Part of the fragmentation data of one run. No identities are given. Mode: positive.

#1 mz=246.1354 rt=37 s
Large (over 30%): [200.1288, 228.1280, 229.1297, 246.1367]
Medium (10 to 30%): [84.9645, 86.0951, 103.9883, 107.9541, 109.0665, 116.9867, 125.9855, 127.0670, 128.1055, 131.0588, 140.1071, 146.0844, 164.1080, 187.0041, 201.1320, 218.1343, 219.1450, 230.1480]

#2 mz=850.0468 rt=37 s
Large (over 30%): [807.9964]
Medium (10 to 30%): [675.9758, 808.9957]
Small (up to 10%): [175.9915, 227.9268, 228.9124, 229.9252, 232.9211, 236.9672, 243.9432, 245.9378, 247.9373, 319.9409, 471.9586, 543.9621, 563.9622, 655.9618, 850.0463]

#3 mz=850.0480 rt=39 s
Large (over 30%): [808.0031]
Medium (10 to 30%): [245.9346, 809.0047]
Small (up to 10%): [175.9859, 212.9174, 248.9137, 319.9334, 563.9647, 635.9819, 675.9869, 693.9902, 850.0447]

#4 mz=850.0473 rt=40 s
Large (over 30%): [808.0007]
Medium (10 to 30%): [245.9379, 675.9763, 809.0076, 850.0458]
Small (up to 10%): [175.9885, 227.9239, 228.9150, 236.9598, 243.9397, 246.9210, 249.9016, 319.9297, 359.9492, 563.9656]

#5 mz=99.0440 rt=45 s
Large (over 30%): [99.0422]
Medium (10 to 30%): [79.0177, 80.9909]
Small (up to 10%): [94.0287]

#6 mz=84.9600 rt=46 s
Large (over 30%): [84.9600]
Medium (10 to 30%): [84.0449, 84.0785]
Small (up to 10%): [84.9303]

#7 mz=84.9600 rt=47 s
Large (over 30%): [84.0430, 84.9596]
Medium (10 to 30%): [84.0863, 85.0523, 85.0829]

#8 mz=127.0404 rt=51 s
Large (over 30%): [84.9591, 127.0412]
Medium (10 to 30%): [99.0032, 102.9658, 125.0540]
Small (up to 10%): [79.0194, 81.0352, 84.0463, 85.0286, 97.0290, 97.9847, 101.0292, 104.9096, 107.0207, 109.0283, 110.9767, 121.0001]

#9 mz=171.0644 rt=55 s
Large (over 30%): [84.9601, 125.9884]
Medium (10 to 30%): [87.0456, 88.9530, 103.0245, 109.1004, 115.0413, 125.9088, 134.9415, 143.9959, 144.9645, 157.9776, 162.0105]
Small (up to 10%): [82.9338, 84.0785, 84.9342, 103.0749, 127.0730, 129.0242, 143.0252, 152.9306, 152.9541]

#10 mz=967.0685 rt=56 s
Large (over 30%): [922.0145]
Medium (10 to 30%): [228.9129, 229.9252, 255.9175, 267.0127, 271.9419, 380.9509, 406.9530, 454.4843, 564.9445, 565.9835, 678.5240, 723.0042, 758.7580, 769.3657, 789.9088, 789.9908, 793.4562, 923.0057]
Small (up to 10%): [211.9261, 308.8649, 606.4198]

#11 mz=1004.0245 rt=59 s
Large (over 30%): [943.9912]
Medium (10 to 30%): [84.9599, 922.0216, 943.9216, 944.9857, 945.0312]
Small (up to 10%): [84.0770, 86.0951, 88.0768, 252.9531, 444.8215, 461.7396, 465.8856, 466.8712, 677.9871, 739.4180, 764.8138, 771.9086, 798.8953, 801.7571, 830.1362, 857.1631]

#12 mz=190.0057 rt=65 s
Large (over 30%): [84.9590]
Medium (10 to 30%): [85.9670, 100.9730, 108.0758, 113.0606, 116.9293, 116.9776, 120.0794, 125.9861, 134.9290, 142.9643, 143.9987, 144.0981, 145.0173, 148.0935, 162.0094, 163.0300, 171.0682, 171.1154, 173.1139, 176.1060]
Small (up to 10%): [126.9803]

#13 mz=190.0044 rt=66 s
Large (over 30%): [84.9607]
Medium (10 to 30%): [86.9915, 123.0169, 131.0697, 143.9962]
Small (up to 10%): [85.0225, 98.9892, 100.9895, 110.0634, 121.0281, 124.0731, 125.9884, 132.0699, 132.0929, 142.9806, 144.0440, 144.9929, 149.9388, 155.0030, 162.0060, 162.9681, 166.9437]

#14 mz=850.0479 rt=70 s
Large (over 30%): [807.9984]
Medium (10 to 30%): [245.9415, 809.0015, 850.0437]
Small (up to 10%): [164.9598, 194.9003, 228.9047, 236.9589, 238.9577, 248.9161, 299.9283, 317.9383, 319.9368, 359.9420, 451.9609, 460.9875, 563.9712, 583.9659, 675.9870, 695.9827, 807.9165, 810.0156]

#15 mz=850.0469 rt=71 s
Large (over 30%): [808.0014]
Medium (10 to 30%): [245.9380, 675.9770, 808.9962]
Small (up to 10%): [149.9503, 164.9584, 227.9271, 228.9093, 229.9233, 229.9613, 232.9229, 236.9518, 246.9186, 247.9306, 297.9360, 317.9392, 411.9464, 460.9868, 543.9724, 655.9715, 809.9989, 850.0438]

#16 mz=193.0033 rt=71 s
Large (over 30%): [100.9927, 120.9988, 128.9851, 164.9871, 165.0121, 174.9916, 193.0025]
Medium (10 to 30%): [76.9537, 81.0686, 84.9618, 104.0207, 107.0827, 107.9619, 123.9618, 128.0770, 135.9752, 143.9901, 146.9947, 152.1024, 165.0619, 180.0921, 183.0107]

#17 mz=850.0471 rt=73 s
Large (over 30%): [808.0013]
Medium (10 to 30%): [809.0121, 850.0488]
Small (up to 10%): [299.9285, 317.9456, 675.9893]

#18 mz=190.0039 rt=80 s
Large (over 30%): [84.9597]
Medium (10 to 30%): [86.0991, 102.9700, 125.9899, 130.9621, 131.0697, 136.9566, 162.0113, 162.9688, 172.9799, 179.0305]
Small (up to 10%): [81.0777, 85.0164, 99.0005, 100.9677, 101.9833, 118.0835, 143.1116, 144.9551, 145.9606, 155.0639, 174.0289]

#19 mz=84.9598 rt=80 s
Large (over 30%): [84.9602]
Medium (10 to 30%): [84.0436, 84.0804, 85.0294, 85.0849]

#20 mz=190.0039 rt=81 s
Large (over 30%): [84.9594, 125.9862, 181.0428]
Medium (10 to 30%): [89.0575, 102.9689, 144.0020, 144.9635, 162.0081, 163.0262]
Small (up to 10%): [120.9830, 121.9665, 127.9920, 130.0842, 132.0397, 132.1025, 134.9396, 135.0534, 138.0411, 149.0152, 155.1099, 165.0297, 179.1067]

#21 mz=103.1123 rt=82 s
Large (over 30%): [84.9592, 97.0262]
Medium (10 to 30%): [84.0802, 85.0298, 88.0021, 88.0199]
Small (up to 10%): [84.9363, 85.9574, 86.9534]

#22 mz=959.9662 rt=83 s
Large (over 30%): [825.9902, 957.9905]
Medium (10 to 30%): [132.9911, 166.9808, 167.9383, 226.9533, 227.9260, 229.9273, 259.9522, 260.9623, 353.9543, 372.9807, 395.9151, 470.8383, 584.8864, 613.9719, 662.8934, 693.9658, 805.7381, 826.9708, 861.4471, 922.0225]

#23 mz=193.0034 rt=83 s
Large (over 30%): [84.9603, 157.0836, 164.9779, 183.0191, 193.0018]
Medium (10 to 30%): [88.9550, 98.9755, 107.0478, 123.0449, 128.9891, 131.0095, 131.9884, 133.9526, 135.0435, 146.9966, 149.0164, 158.9736, 163.8510, 170.9450, 182.9900, 185.0231, 187.0060]

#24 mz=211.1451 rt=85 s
Large (over 30%): [211.1478]
Medium (10 to 30%): [83.9742, 86.0025, 86.0937, 98.0545, 100.9911, 108.9887, 121.0933, 126.9982, 128.9896, 130.9704, 144.9655, 154.0723, 159.0328, 162.9578, 163.9426, 169.0380, 174.9923, 184.0333, 187.9894, 188.0181, 194.9449]

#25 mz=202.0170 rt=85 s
Large (over 30%): [84.9597, 113.9647, 118.9433, 132.1007, 136.9553, 141.9596, 159.9692]
Medium (10 to 30%): [83.0150, 83.9307, 85.0669, 97.9707, 132.9668, 135.0029, 142.9585, 154.9577, 156.1047, 157.1283, 158.9509, 160.9688, 161.0150, 177.9852, 178.9985]

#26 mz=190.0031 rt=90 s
Large (over 30%): [84.9598, 132.1064]
Medium (10 to 30%): [86.0979, 102.9729, 162.9712, 163.0230]
Small (up to 10%): [87.0440, 88.9523, 100.9435, 104.9556, 106.9633, 117.9331, 118.9456, 125.1112, 125.9847, 130.9413, 130.9619, 133.0154, 134.9768, 161.0124, 171.9950, 173.0168]

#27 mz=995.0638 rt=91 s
Large (over 30%): [922.0159]
Medium (10 to 30%): [247.9394, 249.9326, 923.0195]
Small (up to 10%): [95.9602, 151.9855, 207.0768, 225.9309, 228.9142, 230.9161, 246.9234, 259.9330, 276.1463, 340.9340, 342.9057, 392.8464, 520.6959, 566.9603, 616.8968, 735.8481, 742.8843, 885.6868]

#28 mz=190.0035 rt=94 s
Large (over 30%): [84.9598]
Medium (10 to 30%): [88.9524, 102.9719, 106.9648, 120.9815, 125.9894, 144.0020, 155.0759, 162.9711]
Small (up to 10%): [81.0697, 98.9746, 139.0772, 142.1192, 144.9619, 144.9814, 146.9758, 155.1067, 157.9900, 158.9784, 165.9919, 180.9846, 181.9454]

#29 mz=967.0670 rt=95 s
Large (over 30%): [922.0120]
Medium (10 to 30%): [790.0003, 923.0010]
Small (up to 10%): [214.9177, 220.9672, 225.9254, 227.9258, 229.8895, 230.9279, 246.9380, 291.9416, 319.9362, 339.9930, 346.9337, 346.9975, 379.0186, 518.9969, 540.8129, 581.3730, 744.7878, 756.2500, 791.0049]

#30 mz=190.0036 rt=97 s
Large (over 30%): [84.9601]
Medium (10 to 30%): [102.9710, 125.9884, 161.0139, 162.9702, 163.0277]
Small (up to 10%): [88.9557, 98.9578, 100.9886, 110.1065, 129.9814, 134.9908, 143.9947, 145.0151, 147.0513, 148.0514, 152.9485, 162.0134, 170.9673, 173.1214, 178.9915, 181.0395]

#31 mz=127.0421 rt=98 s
Large (over 30%): [84.9602]
Medium (10 to 30%): [81.0340, 84.0444, 127.0434]
Small (up to 10%): [80.9936, 84.0856, 84.9353, 85.0642, 98.0701, 99.0054, 102.9691, 110.0575, 117.9353]

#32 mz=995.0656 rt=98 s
Large (over 30%): [229.9250, 922.0138, 923.0018]
Medium (10 to 30%): [76.0771, 139.0601, 226.9173, 245.9456, 278.9834, 319.9173, 366.8090, 439.9719, 453.6658, 475.9869, 662.6700, 677.9846, 768.2314, 796.2678, 831.8441, 877.8216, 909.9493, 921.8997, 967.7104]

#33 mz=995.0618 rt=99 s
Large (over 30%): [922.0141]
Medium (10 to 30%): [197.0877, 229.9213, 247.9286, 248.9498, 844.3831, 923.0145]
Small (up to 10%): [76.0753, 154.9974, 165.9399, 211.1559, 273.1482, 276.0107, 321.9243, 377.9608, 457.8534, 568.6370, 620.6043, 790.8514, 804.1249, 817.4268, 905.9687]

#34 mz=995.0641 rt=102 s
Large (over 30%): [922.0109]
Medium (10 to 30%): [185.9000, 321.9277, 464.0044, 677.9762, 923.0004]
Small (up to 10%): [185.9533, 212.9085, 229.9241, 307.9799, 319.9323, 412.9686, 553.0568, 657.8421, 675.9019, 687.7049, 696.1655, 731.8489, 771.7634, 782.9252, 789.9922, 934.6300]

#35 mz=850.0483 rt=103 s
Large (over 30%): [808.0043]
Medium (10 to 30%): [227.9283, 245.9372, 675.9875, 809.0142]
Small (up to 10%): [175.9866, 238.9622, 246.9207, 247.9342, 248.9156, 297.9450, 299.9267, 340.9306, 431.9539, 543.9486, 563.9607, 583.9978, 655.9804, 677.0012, 695.9913, 810.0164, 850.0452]

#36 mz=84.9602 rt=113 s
Large (over 30%): [84.9602]
Medium (10 to 30%): [84.0805]
Small (up to 10%): [84.0373]

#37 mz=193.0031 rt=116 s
Large (over 30%): [84.9588, 183.0175, 193.0016]
Medium (10 to 30%): [99.0035, 104.9921, 123.0462, 128.9828, 135.0430, 136.9528, 137.0986, 138.0660, 146.9658, 147.0016, 165.0172, 166.9896, 174.9917, 175.9841, 176.0427]
Small (up to 10%): [95.0846, 100.9937, 132.0070, 133.0879]

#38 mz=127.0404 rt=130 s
Large (over 30%): [84.9600, 127.0395]
Medium (10 to 30%): [78.9978, 82.0643, 101.0192, 102.9710]
Small (up to 10%): [81.0705, 83.0491, 84.0443, 99.0041, 100.0864, 109.0603, 122.9807]

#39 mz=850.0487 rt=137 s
Large (over 30%): [808.0011]
Medium (10 to 30%): [245.9394, 809.0016]
Small (up to 10%): [185.9515, 209.9449, 236.9625, 243.9413, 246.9227, 299.9277, 317.9329, 359.9485, 411.9504, 543.9656, 675.9854, 693.9868, 807.9016, 810.0082, 850.0422]

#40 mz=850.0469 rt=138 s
Large (over 30%): [808.0003]
Medium (10 to 30%): [675.9937, 809.0074, 850.0483]
Small (up to 10%): [208.9280, 228.9100, 229.9213, 236.9599, 245.9376, 246.9247, 248.9153, 299.9254, 304.0098, 431.9508, 523.9581, 543.9573, 563.9694, 635.9683, 655.9786, 810.0119]

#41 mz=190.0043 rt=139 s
Large (over 30%): [84.9600]
Medium (10 to 30%): [116.9601, 125.9912, 134.9789]
Small (up to 10%): [86.0937, 86.9893, 100.9679, 102.9710, 103.9681, 131.9239, 132.0042, 132.1032, 136.9520, 137.9992, 143.9984, 144.9589, 145.0152, 163.0109, 163.0348, 170.9749, 173.0175, 181.0414]

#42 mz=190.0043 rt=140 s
Large (over 30%): [84.9599]
Medium (10 to 30%): [105.0029, 125.9883, 144.9610, 162.0112, 179.0205]
Small (up to 10%): [90.0538, 102.9724, 105.9642, 109.1075, 110.9752, 120.9789, 124.9919, 129.0552, 143.9952, 148.9738, 149.0087, 163.0216, 166.9578, 167.0317, 173.0106, 181.0377]

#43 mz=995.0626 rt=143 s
Large (over 30%): [229.9208, 922.0125]
Medium (10 to 30%): [189.9488, 227.9243, 232.0690, 342.9111, 466.0068, 636.8442, 664.9230, 921.9064, 923.0266]
Small (up to 10%): [76.0732, 187.0263, 245.9420, 320.9154, 377.8867, 452.9698, 540.7980, 545.9369, 678.9969, 751.8884, 789.9912]

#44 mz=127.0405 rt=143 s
Large (over 30%): [84.9595, 127.0406]
Medium (10 to 30%): [79.0172, 100.9920, 102.9724, 109.0317]
Small (up to 10%): [86.9547, 90.9054, 109.0691, 116.9714, 120.9876]

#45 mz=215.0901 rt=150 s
Large (over 30%): [74.9782, 84.9581, 97.9938, 116.0727, 116.1122, 127.0774, 127.1242, 132.1030, 136.0725, 146.9682, 146.9959, 149.9415, 151.9328, 157.0882, 170.1546, 188.0354, 190.0874, 192.9859, 197.1493, 199.0958, 205.0348, 209.0746]

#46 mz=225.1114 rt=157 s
Large (over 30%): [225.1101]
Small (up to 10%): [82.0042, 84.9598, 92.0638, 109.0749, 121.0664, 125.0717, 125.9865, 126.0957, 137.0990, 138.0648, 138.1023, 141.9577, 143.1062, 157.0005, 164.1112, 176.1197, 182.1320, 184.9662, 190.1238, 201.0564, 209.0886]

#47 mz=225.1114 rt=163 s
Large (over 30%): [225.1129]
Medium (10 to 30%): [149.0986]
Small (up to 10%): [85.0648, 109.1090, 113.0685, 113.9664, 119.0886, 122.0620, 150.1134, 158.1498, 160.9960, 163.1151, 166.1270, 167.1101, 177.0495, 178.0899, 200.0652, 206.1186, 207.1014, 207.1409, 209.0122, 216.0800]

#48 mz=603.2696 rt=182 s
Large (over 30%): [245.0708, 263.0830, 415.1655]
Medium (10 to 30%): [209.0496, 227.0602, 416.1678]
Small (up to 10%): [153.0244, 165.0232, 171.0334, 228.0668, 264.0837, 417.1693, 433.1776]

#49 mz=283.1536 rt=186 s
Large (over 30%): [283.1533]
Medium (10 to 30%): [107.0477, 109.1002, 125.0955, 135.1155, 181.0654, 281.1861]
Small (up to 10%): [83.0854, 107.0847, 108.0826, 122.0731, 168.0989, 169.0823, 169.1424, 199.1299, 208.0691, 208.1718, 210.1506, 212.1241, 247.0920, 253.0905, 261.0715]

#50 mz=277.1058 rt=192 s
Large (over 30%): [277.1069]
Small (up to 10%): [83.0837, 105.0719, 106.0640, 137.0853, 139.0874, 149.0265, 163.1445, 172.0667, 177.0902, 189.0939, 194.0795, 198.0923, 201.1118, 211.0358, 226.1239, 232.1728, 235.0957, 259.1604, 260.1288, 260.1662, 261.1357]

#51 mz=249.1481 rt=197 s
Large (over 30%): [249.1501]
Medium (10 to 30%): [107.0890]
Small (up to 10%): [94.0676, 109.0703, 125.0951, 131.0842, 135.0820, 139.1315, 148.0666, 149.1001, 155.0329, 157.0660, 157.0902, 174.0495, 174.9562, 175.9963, 202.1068, 213.1792, 219.0826, 225.1179, 235.1810, 246.1535]

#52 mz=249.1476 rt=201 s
Large (over 30%): [249.1478]
Small (up to 10%): [95.0842, 107.0867, 109.0650, 112.0782, 114.1260, 123.0805, 132.0517, 137.0979, 151.0538, 155.1092, 157.0295, 164.0740, 169.1252, 198.9920, 201.0515, 203.1427, 227.0846, 229.0806, 231.1176, 232.1365, 232.1733]

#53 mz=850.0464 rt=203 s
Large (over 30%): [808.0034]
Medium (10 to 30%): [245.9384, 809.0086]
Small (up to 10%): [161.0961, 175.9869, 205.8914, 212.9158, 236.9682, 246.9205, 248.9216, 325.2047, 328.9885, 339.9262, 353.2550, 371.2524, 414.1292, 431.9497, 543.9560, 563.9630, 594.0057, 675.9901, 850.0444]

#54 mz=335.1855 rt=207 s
Large (over 30%): [335.1846]
Medium (10 to 30%): [81.0704, 175.1496, 198.0960, 236.1719, 333.2122]
Small (up to 10%): [109.1010, 111.0456, 117.0742, 140.0681, 144.0760, 146.0862, 154.1019, 179.1191, 193.1297, 203.0229, 204.1096, 243.0934, 247.1692, 259.1637, 333.1817, 333.2504]

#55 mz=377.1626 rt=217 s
Large (over 30%): [258.1029]
Medium (10 to 30%): [160.9921, 179.0030, 197.0135, 215.0252, 259.1047, 295.0884]
Small (up to 10%): [105.0342, 197.0824, 206.0914, 209.0684, 277.0739]

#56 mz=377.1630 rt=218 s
Large (over 30%): [258.1028]
Medium (10 to 30%): [119.0840, 160.9907, 197.0143, 206.0909, 259.1319]
Small (up to 10%): [124.0773, 130.0680, 143.1067, 172.0908, 179.0024, 183.1056, 185.1224, 197.0898, 208.1330, 215.0215, 258.8949, 259.1075, 260.0969, 293.2101, 323.1921, 362.2489]

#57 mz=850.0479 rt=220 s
Large (over 30%): [808.0012]
Medium (10 to 30%): [129.0549, 227.9264, 272.1525, 563.9680, 675.9794, 808.9921]
Small (up to 10%): [130.0588, 201.1703, 230.9316, 248.9192, 258.0802, 297.9394, 315.9573, 319.9341, 326.1372, 328.9693, 455.2225, 675.9321, 841.9238, 848.4799, 850.0466]

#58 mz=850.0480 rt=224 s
Large (over 30%): [807.9978]
Medium (10 to 30%): [245.9361, 675.9822, 808.9984]
Small (up to 10%): [111.9785, 167.9397, 175.9931, 212.9128, 225.1037, 227.9236, 228.9125, 248.9148, 273.1482, 299.9271, 320.9162, 467.2636, 515.1934, 523.9537, 563.9719, 639.2834, 655.9714, 848.4666]

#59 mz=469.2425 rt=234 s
Large (over 30%): [469.2391]
Medium (10 to 30%): [81.0709, 117.0712, 123.0491, 134.0963, 173.1397, 255.0322, 259.1491, 460.8147, 467.2503, 467.3026]
Small (up to 10%): [85.0656, 125.0618, 164.0560, 173.0902, 182.1080, 182.1293, 183.1058, 211.1347, 213.1148, 319.0676, 446.3256]

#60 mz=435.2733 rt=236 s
Large (over 30%): [435.2764]
Medium (10 to 30%): [95.0862, 333.1241, 433.2537, 433.3159]
Small (up to 10%): [121.0906, 124.0874, 132.0838, 133.1028, 143.0883, 192.1019, 199.1196, 243.0657, 245.1382, 260.1386, 269.1855, 286.1675, 318.2217, 326.2412, 379.2751, 386.1663, 398.3087]

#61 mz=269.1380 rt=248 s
Large (over 30%): [269.1396]
Medium (10 to 30%): [109.0247, 109.1056, 135.1219, 247.1081]
Small (up to 10%): [77.0404, 85.1025, 97.0694, 99.0834, 125.0928, 130.1241, 151.1136, 156.0475, 157.1016, 179.1077, 184.1403, 203.0512, 223.1368, 227.0704, 229.1980, 230.9372, 246.1361]

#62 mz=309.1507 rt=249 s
Large (over 30%): [125.0968, 185.1006, 255.1037, 267.1253, 309.1474]
Medium (10 to 30%): [107.0525, 115.0579, 129.0683, 137.0582, 147.0455, 157.0653, 161.0606, 162.0690, 189.0891, 202.1696, 235.0777, 245.1956, 249.0663, 261.1908, 265.2160, 275.2034, 289.1753]

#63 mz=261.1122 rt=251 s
Large (over 30%): [261.1138]
Medium (10 to 30%): [77.0037, 114.9477, 117.0582, 127.9811, 137.0600, 147.1197, 155.1455, 180.9732, 195.0363, 240.1256]
Small (up to 10%): [97.9670, 121.0658, 127.0562, 133.0669, 145.0318, 148.9022, 173.1153, 200.1478, 232.1055, 245.0283, 251.1466]

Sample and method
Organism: Homo sapiens
Mass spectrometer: maXis
Sample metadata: extract: 90% ethanol; clinical group: rotavirus vaccine responder; cesarean delivery: No; material: stool; treatment: antibiotic use: <1 week
Study: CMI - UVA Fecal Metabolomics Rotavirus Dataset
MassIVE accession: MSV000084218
